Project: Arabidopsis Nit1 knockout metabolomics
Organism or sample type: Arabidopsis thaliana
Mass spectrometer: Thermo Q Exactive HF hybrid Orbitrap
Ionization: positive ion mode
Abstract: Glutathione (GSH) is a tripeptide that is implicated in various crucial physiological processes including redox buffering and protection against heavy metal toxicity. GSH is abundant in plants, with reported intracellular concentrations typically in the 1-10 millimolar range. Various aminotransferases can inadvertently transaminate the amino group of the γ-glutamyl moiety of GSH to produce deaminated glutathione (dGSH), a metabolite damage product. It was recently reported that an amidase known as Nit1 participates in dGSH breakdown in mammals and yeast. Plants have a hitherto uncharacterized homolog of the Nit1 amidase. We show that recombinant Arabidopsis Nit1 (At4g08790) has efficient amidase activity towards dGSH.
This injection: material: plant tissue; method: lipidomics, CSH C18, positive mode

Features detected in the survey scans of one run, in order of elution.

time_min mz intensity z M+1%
12.05 902.8702 1.1e6 1 59
12.05 987.8883 8.3e5 1 76
12.05 878.8700 7.7e5 1 61
12.05 852.8547 6.2e5 1 74
12.06 1091.3080 2.5e6 2 208
12.06 1061.3255 5.2e5 - -
12.07 1061.8247 1.7e6 2 152
12.07 397.3836 8.8e5 1 28
12.07 141.0006 4.3e6 - -
12.07 451.3578 7.2e5 - -
12.08 1128.3174 3.6e6 - -
12.08 896.6750 3.0e6 1 50
12.08 1113.0111 2.4e6 1 82
12.08 429.3732 1.3e6 1 41
12.08 980.9392 9.7e5 1 56
12.08 1013.9036 9.1e5 - -
12.08 1195.1258 5.6e5 - -
12.09 918.9015 5.1e6 1 63
12.09 619.6186 3.3e6 1 47
12.09 681.6345 2.9e6 1 52
12.09 448.8412 2.5e6 2 52
12.09 1099.3337 1.7e6 2 101
12.09 613.5717 1.5e6 1 63
12.09 636.6452 1.1e6 1 51
12.09 698.6611 1.0e6 1 51
12.09 947.8569 7.6e5 1 63
12.09 897.8414 5.5e5 - -
12.10 130.1614 6.7e5 - -
12.11 1165.3273 3.9e6 2 212
12.11 214.1019 1.6e6 - -
12.11 868.6449 8.4e5 1 41
12.11 434.8257 6.5e5 - -
12.11 1135.3430 5.9e5 2 217
12.12 545.5091 1.4e6 1 37
12.12 451.3579 8.0e5 - -
12.12 1053.9356 7.5e5 - -
12.12 445.3682 4.2e6 1 33
12.12 1173.3524 3.1e6 2 137
12.12 766.7237 2.6e6 1 51
12.12 1027.9196 2.5e6 1 75
12.12 687.6815 2.3e6 1 67
12.12 932.9161 2.2e6 1 69
12.12 704.7082 8.8e5 1 50
12.12 1074.9961 8.7e5 1 76
12.12 958.9296 8.3e5 1 51
12.12 989.9019 7.0e5 - -
12.12 327.3052 5.9e5 - -
12.12 255.7363 5.7e5 - -
12.13 543.4932 1.2e6 1 47
12.13 956.9171 6.5e5 1 96
12.13 214.1057 5.7e5 - -
12.14 1115.0268 2.5e6 1 88
12.14 535.4306 2.4e6 1 34
12.14 462.8570 1.4e6 2 67
12.14 924.7060 1.4e6 1 62
12.14 930.9016 1.3e6 1 59
12.15 279.1776 5.8e5 - -
12.16 214.1020 1.4e6 - -
12.16 896.6753 8.8e5 - -
12.16 449.3428 5.3e5 - -
12.17 996.9486 2.6e6 1 75
12.17 1036.9804 1.6e6 1 85
12.17 613.5717 1.6e6 1 57
12.17 975.8880 5.8e5 1 60
12.17 630.5989 5.4e5 - -
12.18 920.9171 2.6e6 1 62
12.18 946.9325 2.2e6 1 73
12.18 619.6185 7.6e5 1 52
12.18 682.6379 6.4e5 - -
12.18 397.3835 1.1e6 1 30
12.19 1077.0113 4.4e6 1 79
12.19 749.6966 8.6e5 1 58
12.19 986.9633 2.7e6 1 84
12.19 687.6817 1.3e6 1 52
12.19 621.5252 5.8e5 1 38
12.20 985.9521 6.9e5 - -
12.20 704.7082 5.2e5 - -
12.21 1091.0268 1.1e6 1 90
12.22 1054.0113 8.7e5 - -
12.22 1024.9799 7.1e5 1 56
12.22 1037.0012 6.1e5 1 75
12.23 131.1626 3.5e6 - -
12.23 1065.0116 2.4e6 1 86
12.23 613.5720 1.4e6 1 52
12.23 1003.9197 5.1e5 1 59
12.24 214.1014 1.5e6 - -
12.24 1020.9921 5.9e5 1 82
12.25 948.9486 1.0e6 1 70
12.25 150.0269 4.9e6 - -
12.25 1079.0278 2.3e6 1 94
12.25 1014.9963 9.9e5 1 72
12.26 988.9800 1.6e6 1 52
12.26 279.1739 7.0e5 - -
12.27 492.4053 1.3e6 1 32
12.27 225.2095 1.2e6 - -
12.27 397.3835 1.0e6 1 40
12.27 689.5884 6.0e5 1 58
12.28 478.3898 5.2e6 1 35
12.28 367.2678 2.4e6 - -
12.28 850.6185 1.8e6 1 60
